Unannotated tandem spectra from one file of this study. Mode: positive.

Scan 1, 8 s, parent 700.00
226.036:32 244.057:66 488.105:156 571.108:233 682.129:999

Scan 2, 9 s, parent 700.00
226.037:32 244.059:66 488.106:157 571.110:234 682.131:999

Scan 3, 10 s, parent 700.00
226.038:32 244.059:65 488.112:156 571.111:233 682.132:999

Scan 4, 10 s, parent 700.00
226.036:32 244.057:65 488.110:158 571.076:222 682.130:999

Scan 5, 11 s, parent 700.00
226.036:32 244.057:65 488.103:158 571.110:234 682.128:999

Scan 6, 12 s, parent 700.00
226.034:32 244.058:65 488.103:158 571.109:232 682.128:999

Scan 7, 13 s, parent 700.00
226.034:31 244.058:65 488.102:157 571.107:231 682.127:999

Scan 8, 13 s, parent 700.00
226.035:31 244.058:66 488.103:156 571.107:231 682.128:999

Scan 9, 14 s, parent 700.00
226.034:31 244.060:66 488.103:156 571.106:232 682.128:999

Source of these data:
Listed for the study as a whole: Serratia, Stenotrophomonas, Pantoea, Xenorhabdus
MS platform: LTQ Velos
Study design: Bacteria isolated from the guts of cycad-feeding insects were screened for siderophores, including desferrioxamines, by GNPS molecular networking. Cultures were grown with and without ferric iron and HPLC-pooled peaks were analysed. The study compares siderophore chemistry across the genera Serratia, Pantoea and Stenotrophomonas.
Material: bacterial culture extract
Dataset: Desferrioxamine from 9 bacteria in insects that feed from cycads
Tags: Desferrioxamines, Cycad, insect
